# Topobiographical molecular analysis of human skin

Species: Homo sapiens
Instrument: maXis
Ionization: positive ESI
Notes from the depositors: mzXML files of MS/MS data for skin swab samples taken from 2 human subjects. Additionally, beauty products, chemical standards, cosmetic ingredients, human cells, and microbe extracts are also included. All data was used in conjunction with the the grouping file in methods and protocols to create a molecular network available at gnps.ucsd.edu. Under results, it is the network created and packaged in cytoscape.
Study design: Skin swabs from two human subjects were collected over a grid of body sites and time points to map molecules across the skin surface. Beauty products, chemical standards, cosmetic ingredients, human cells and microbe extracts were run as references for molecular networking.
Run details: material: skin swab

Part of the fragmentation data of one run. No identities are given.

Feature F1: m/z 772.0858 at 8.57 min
strong (>30%): 173.1517 231.1931 772.0775
medium (5-30%): 101.0912 115.1087 117.0877 118.0978 136.1190 174.1545 175.1313 233.1719 269.7186 289.2373 291.2100 298.7399 299.2353 301.2230 308.2344 308.7448 327.7588 328.2568 350.2484 357.2980 366.2875 368.2635 407.2939 414.8195 415.3285 423.8283 424.3271 473.8694 475.3463 501.8927 530.8860 531.9141 540.4185

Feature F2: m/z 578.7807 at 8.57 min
strong (>30%): 173.1517 233.1734 269.7191 568.9295 578.7761
medium (5-30%): 115.1108 117.0905 133.0869 174.1535 214.1490 231.1923 241.1969 243.1755 251.1913 261.2047 270.2183 289.2344 291.2137 298.7345 299.2444 299.7401 301.2171 327.7574 328.7584 347.2856 356.7834 357.2822 359.2563 385.7997 405.3225 569.4349

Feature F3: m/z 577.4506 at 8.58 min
strong (>30%): 173.1528 568.9320 569.4327 577.4464
medium (5-30%): 115.1119 117.0901 174.1551 175.1317 215.1466 231.1941 233.1734 243.1737 269.7163 270.2187 270.7188 272.1917 298.7388 299.2397 301.2159 327.7595 340.9391 342.2537 349.2616 371.2365 414.8212 425.3082 569.9403 571.4117

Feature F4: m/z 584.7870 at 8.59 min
strong (>30%): 173.1516 233.1743 243.1761 272.1974 578.7730 579.1079 579.4357 580.4247 580.7544 581.0980 581.4203 582.4027 584.7818
medium (5-30%): 115.1105 117.0887 231.1951 269.7155 272.6967 298.7365 359.2578 427.3047 429.2928 580.1085 581.7505 582.9066

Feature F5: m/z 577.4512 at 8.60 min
strong (>30%): 568.9342 577.4465
medium (5-30%): 115.1104 117.0901 173.1523 175.1297 214.1514 231.1948 233.1730 269.7148 298.7380 569.4366 569.9357 571.4080 571.9106
weak (<5%): 241.1991 243.1773 244.1640 270.2226 270.7277 272.1996 291.2147 299.2406 299.7411 301.7211 322.9142 327.7575 357.2848 366.2821 385.8003 405.3136 443.8454 570.4400 575.4148

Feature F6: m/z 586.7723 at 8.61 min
strong (>30%): 117.0898 173.1524 233.1737 269.7133 578.7705 579.1052 579.4455 580.4235 580.7582 581.0928 584.4464 584.7828 585.1128 586.7652
medium (5-30%): 174.1573 214.1534 231.1938 243.1756 272.1981 301.2184 301.7182 305.2034 327.7552 330.2358 419.6507 579.7699 582.0806 582.4115 583.4044

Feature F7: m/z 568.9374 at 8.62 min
strong (>30%): 115.1107 117.0904 173.1518 175.1311 231.1941 233.1739 243.1790 269.7174 289.2329 298.7389 568.9337
medium (5-30%): 115.0729 116.1133 118.0923 141.1111 145.1192 159.1358 174.1564 204.1581 214.1516 241.2003 249.2023 251.1818 261.2013 270.2175 272.1906 291.2149 299.2402 301.2197 347.2786 349.2524 356.7839 394.8063 407.2941 463.3629 487.3252

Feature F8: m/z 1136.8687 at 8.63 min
strong (>30%): 1136.8569
medium (5-30%): 173.1557
weak (<5%): 115.1101 117.0900 133.0882 231.1951 289.2273 298.1922 365.2709 425.3067 465.3346 872.6094 912.7278 932.7602 939.5855 1088.9928 1119.8051 1133.5472

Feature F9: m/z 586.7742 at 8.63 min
strong (>30%): 115.1105 173.1520 233.1731 298.7335 578.7719 579.1058 579.4363 580.4289 580.7560 581.0954 582.4113 583.4047 583.9039 584.4501 584.7796 586.7694
medium (5-30%): 117.0909 174.1539 175.1333 231.1955 243.1764 269.7162 272.1954 327.7633 330.2410 581.4228 585.1191

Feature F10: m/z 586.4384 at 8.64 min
strong (>30%): 173.1530 580.4228 580.7587 581.0925 582.9041 583.4061 583.9068 586.4328
medium (5-30%): 115.1123 117.0902 175.1299 214.1557 231.1938 243.1721 298.7389 299.2408 301.2164 327.7607 328.2639 578.7700 579.1074 579.4391 581.4226 582.0753 582.4076 582.7476 584.4492 584.7822

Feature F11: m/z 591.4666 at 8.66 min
strong (>30%): 591.4617
medium (5-30%): 115.1123 173.1511 175.1354 193.1428 231.1950 272.1921 280.1806 309.1968 312.7602 582.4128 582.9494 583.4520 587.7538 587.9194 588.0854 588.4133 588.7530 588.9112 589.4039 589.7466 589.8936
weak (<5%): 307.2480 330.2361 583.9475 584.4588

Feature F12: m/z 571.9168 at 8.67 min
strong (>30%): 115.1110 173.1533 214.1532 231.1940 233.1738 269.7179 568.9331 569.4340 569.9352
medium (5-30%): 117.0900 174.1556 175.1314 185.1330 234.1761 241.1988 243.1747 270.2196 272.1970 272.6971 289.2366 291.2132 298.7382 299.2416 301.2193 327.7610 328.2621 330.2370 347.2782 356.7767 357.2834 367.2691 405.3208 407.2994 571.9117
weak (<5%): 232.2000

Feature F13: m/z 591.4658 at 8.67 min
strong (>30%): 591.4636
medium (5-30%): 115.1095 214.1529 582.4118 582.9483 583.4533 587.9091 588.0920 588.4158 588.9127 589.4022 589.7388
weak (<5%): 118.0900 173.1536 231.1952 280.1819 312.7544 341.7686 568.9290 569.4333 577.3540 580.3915 586.7505 587.7627 588.7576

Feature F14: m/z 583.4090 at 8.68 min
strong (>30%): 579.9240 580.4263 580.9275 583.4061
medium (5-30%): 115.1106 117.0902 173.1524 214.1540 243.1752 272.1965 301.2164 301.7195 330.2366 571.4103 571.9115 572.4127 581.4299
weak (<5%): 185.1328 231.1947 233.1728 272.6982 330.7403 371.2407 572.9161 578.7684 579.1050 580.7588 581.0885

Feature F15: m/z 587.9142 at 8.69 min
strong (>30%): 173.1528 580.7591 586.0996 587.9094
medium (5-30%): 115.1111 117.0906 214.1508 231.1943 233.1758 243.1764 269.7185 272.1960 298.7364 327.7629 578.7721 579.1075 579.3955 579.8969 580.4216 581.0955 581.4249 582.0732 582.4102 584.7845 585.1229

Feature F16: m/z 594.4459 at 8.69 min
strong (>30%): 591.4614 591.9634 592.4648 594.4392
medium (5-30%): 115.1121 173.1541 231.1930 233.1197 290.2381 342.2946 425.2264 568.9229 569.0435 569.4386 571.4164 571.9141 582.9451 583.4448 583.9484 584.4545 590.8869 591.7442 591.8329 591.8878 592.0773 592.4066 592.7619
weak (<5%): 232.1913 233.1716 269.7404 284.2354 307.2204 587.4067 588.0500 591.3975

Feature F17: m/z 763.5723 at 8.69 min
strong (>30%): 117.0888 173.1524 231.1948 289.2346
medium (5-30%): 115.1104 116.1118 137.1004 174.1558 175.1331 231.2354 232.2008 233.1703 261.1984 290.2369 291.2148 347.2778 348.2827 349.2570 363.2600 406.3265 425.2988 465.3383 581.4303 582.4016 582.8994 584.7924 619.9542 621.4717 639.4678 648.4837 698.5082 743.7397 759.5742 760.5700 761.5703 763.5632

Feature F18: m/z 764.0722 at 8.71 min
strong (>30%): 115.1108 173.1526 175.1334 231.1940 289.2355
medium (5-30%): 101.0952 118.0932 174.1558 189.1512 191.1650 231.1597 232.1955 233.1765 290.2380 291.2148 328.7586 347.2797 348.2870 365.1404 381.3694 405.3192 407.2960 416.3301 436.3371 465.3469 481.3725 541.4019 543.2805 566.2862 571.4312 592.4797 600.8972 639.4775 657.4717 761.5811 764.0719

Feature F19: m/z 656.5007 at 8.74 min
strong (>30%): 656.4941
medium (5-30%): 118.0889 157.1208 161.0969 173.1492 192.9393 238.1704 249.1622 251.1968 253.2682 298.7401 328.7476 339.2883 348.7640 357.2747 365.1302 477.3076 545.8597 582.3998 582.9008 613.9158 617.6852 628.8979 634.7699 636.4441 639.9549 647.9745 648.0342 648.4659 651.4607 653.3881 653.4689 653.9586 654.4570 654.5340 654.9899

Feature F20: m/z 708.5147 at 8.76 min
strong (>30%): 365.1338 383.1413 439.2037 663.4497 664.4566 708.5087
medium (5-30%): 121.0629 148.0631 154.1383 159.1321 173.1178 175.1318 224.1642 269.2473 272.1947 280.2371 282.1908 298.2504 298.7313 306.2033 325.2781 327.0746 327.7534 366.1338 384.1390 385.1418 407.2042 440.2061 441.2149 495.2612 496.2649 497.2953 607.3936 608.3915 665.4538 689.7128

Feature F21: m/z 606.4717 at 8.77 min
strong (>30%): 606.4673
medium (5-30%): 115.1096 116.1160 117.0874 119.1086 147.1211 159.1346 161.1272 173.1541 204.1523 215.1626 219.1206 233.1711 251.1905 269.7188 273.1862 291.2192 298.7553 299.2493 311.2265 327.7606 379.3181 492.8122 569.4390 581.3926 597.9575 598.4550 598.9492 599.4604 600.9212 604.5625

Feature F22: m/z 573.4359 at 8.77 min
strong (>30%): 115.1092 117.0900 173.1523 175.1308 214.1550 233.1714 289.2361 568.9341 571.4121
medium (5-30%): 115.0722 174.1517 175.1545 176.1355 186.1209 212.1822 231.1930 232.1881 234.1742 243.1765 269.7183 270.2236 270.7059 273.1872 281.2507 291.2162 301.2114 301.7195 327.7589 328.7548 347.2772 359.2616 521.4040 569.4377 571.4495 571.9184 573.4415

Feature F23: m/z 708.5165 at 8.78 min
strong (>30%): 327.0752 383.1401 439.2042 495.2623 663.4518 664.4565 708.5115
medium (5-30%): 109.0977 117.0563 133.1042 147.1193 173.1507 214.1578 283.1904 307.1119 327.7535 330.2418 334.7298 365.1360 366.1424 373.2402 384.1450 389.2486 399.3153 440.2025 496.2749 515.3666 548.6645 551.3171 589.7352 607.3851 665.4451 695.5629 705.6563 705.9627 706.3642

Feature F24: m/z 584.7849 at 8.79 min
strong (>30%): 115.1108 117.0912 173.1504 175.1310 231.1916 233.1739 243.1747 269.7169 298.7383 327.7604 578.7687 579.1065 579.4417 580.4262 580.7579 581.0933 581.4228 582.0759 582.4038 582.9067 584.7822
medium (5-30%): 174.1556 214.1559 270.2248 272.1952 291.2150 301.2211 328.2614 347.2733 579.7769

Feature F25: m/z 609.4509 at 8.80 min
strong (>30%): 598.4547 606.4686 606.9685 607.4736 609.4476
medium (5-30%): 115.1119 117.0895 159.1315 173.1531 174.1574 175.1335 231.1926 243.1757 269.7200 270.2198 289.2339 298.7385 597.9523 598.9587 599.4547 600.4316 600.9376 601.4313
weak (<5%): 233.1740 241.1954 272.2014 369.2577 429.2813 589.5137 599.9660 606.5551

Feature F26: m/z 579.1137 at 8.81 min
strong (>30%): 115.1104 117.0900 173.1521 175.1313 214.1528 231.1932 233.1731 243.1740 272.1974
medium (5-30%): 115.0740 119.0848 174.1545 185.1346 203.1578 215.1438 234.1740 244.1650 251.1787 269.7212 270.2209 272.6975 273.2093 289.2350 291.2154 298.7390 301.2172 328.2613 347.2777 348.2837 349.2547 369.2547 429.2779 445.3116 463.3613 568.9304 571.9077

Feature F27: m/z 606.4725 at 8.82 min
strong (>30%): 606.4679
medium (5-30%): 173.1527 597.9543 598.4548 598.9570 600.4355
weak (<5%): 115.1113 117.0899 174.1558 175.1309 214.1515 231.1947 232.1984 233.1730 234.1747 243.1732 269.7199 270.2214 272.1952 298.7391 299.2405 301.2204 327.7581 330.2393 330.7409 347.2760 356.7779 357.2817 405.3192 414.8208 599.4602 600.9338 601.4312

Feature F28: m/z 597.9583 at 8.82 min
strong (>30%): 115.1107 173.1517 231.1927 269.7168 597.9526
medium (5-30%): 117.0901 118.0927 174.1557 214.1520 232.1927 233.1755 241.1976 243.1720 251.1832 270.2220 272.1959 289.2350 298.7376 299.2348 301.2176 321.2461 327.7592 328.7632 356.7794 357.2810 385.8029 405.3193 463.3555 485.3448 487.3326 578.0563 589.4360 594.7329 595.7687

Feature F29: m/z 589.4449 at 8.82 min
strong (>30%): 233.1738 581.0900 586.0985 586.4339 586.7695 587.1019 587.7522
medium (5-30%): 115.1104 117.0897 173.1523 175.1320 231.1939 243.1753 269.7155 272.1941 272.6998 301.2178 330.7428 343.9038 349.2578 359.2565 580.4247 580.7584 581.4293 582.0776 582.4084 587.4327

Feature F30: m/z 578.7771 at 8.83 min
strong (>30%): 115.1105 117.0894 173.1518 269.7175 291.2130 298.7378 327.7597 568.9326 569.4318 571.9172 578.7724
medium (5-30%): 115.0750 175.1294 214.1528 231.1934 233.1741 243.1738 251.1840 270.2216 272.1953 299.2421 301.2190 323.2412 330.2285 356.7749 357.2786 371.2336 387.2776 388.2788 405.3196 569.9343 570.4385 571.4079

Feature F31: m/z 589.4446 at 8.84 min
strong (>30%): 173.1524 231.1946 233.1733 586.1016 586.4324 586.7679 587.7512
medium (5-30%): 115.1112 116.1133 117.0907 174.1543 175.1313 214.1524 232.1812 243.1741 269.7156 272.1985 289.2364 291.2153 301.2139 347.2785 371.2375 580.4216 580.7579 581.0937 581.4261 581.7625 582.0776 582.4068 587.1025 587.4336

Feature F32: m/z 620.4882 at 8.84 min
strong (>30%): 620.4818
medium (5-30%): 115.1112 117.0887 173.1522 174.1553 233.1705 338.7265 598.4612 611.9746 616.9346 617.4280 617.9324 618.4326
weak (<5%): 231.1900 298.7315 327.2463 380.9425 481.3690 540.9104 597.9572 598.9590 610.4257 612.4707 612.7935 612.9685 613.5665 614.4188 618.1501 618.8943

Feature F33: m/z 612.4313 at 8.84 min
strong (>30%): 608.9451 609.4464 609.9480 612.4253
medium (5-30%): 173.1533 214.1555 600.4303 600.9321 601.4332 610.4506
weak (<5%): 115.1108 117.0897 185.1330 231.1934 243.1745 272.1959 272.6981 291.2176 301.2145 301.7177 330.2390 387.2677 423.3598 485.3433 487.3236 545.3660 601.9306

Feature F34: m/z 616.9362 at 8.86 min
strong (>30%): 616.9307
medium (5-30%): 115.1105 117.0913 173.1524 262.1987 291.2061 307.0962 359.7745 560.9008 597.9537 608.4227 608.9140 609.4149 611.9663 612.4749 612.9117 612.9692 613.4232 613.5046 613.9252 613.9681 614.0443
weak (<5%): 573.6862

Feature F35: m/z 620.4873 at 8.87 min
strong (>30%): 620.4849
medium (5-30%): 173.1536 611.9730 612.4754 616.9326 617.4361 617.9343
weak (<5%): 115.1109 117.0897 174.1562 231.1933 233.1759 234.1791 280.1775 290.2400 298.7334 309.2030 335.9207 338.2202 597.9662 598.4536 608.9233 609.9204 612.9744 617.8058 618.4255 618.5051 618.7356 618.9335

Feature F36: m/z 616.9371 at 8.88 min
strong (>30%): 616.9345
medium (5-30%): 115.1127 117.0899 173.1543 191.0195 231.1937 289.2333 363.1275 405.3205 597.9538 608.4197 608.9221 609.4171 611.9676 612.4752 612.9294 613.4318 613.9675
weak (<5%): 157.1198 233.1760 269.7191 298.7386 307.7399 309.1995 379.2915 614.9713

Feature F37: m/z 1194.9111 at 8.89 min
strong (>30%): 1194.9031
medium (5-30%): 173.1496
weak (<5%): 107.9669 111.1089 115.1136 231.1971 406.3387 872.7171 1188.8431

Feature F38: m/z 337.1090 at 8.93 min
strong (>30%): 296.8682 335.2219 335.3116

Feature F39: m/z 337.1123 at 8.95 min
strong (>30%): 125.1303 335.1770

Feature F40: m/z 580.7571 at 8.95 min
strong (>30%): 115.1098 117.0918 173.1523 175.1302 231.1924 233.1743 578.7707 579.1060 580.7571
medium (5-30%): 185.1351 203.1600 214.1541 243.1740 250.1986 269.7159 272.1942 272.6964 285.8623 289.2367 298.7385 299.2456 301.2135 327.7588 328.2592 330.2384 340.9391 356.7784 357.2782 371.2431 398.6546 405.3190 443.8440 539.4116
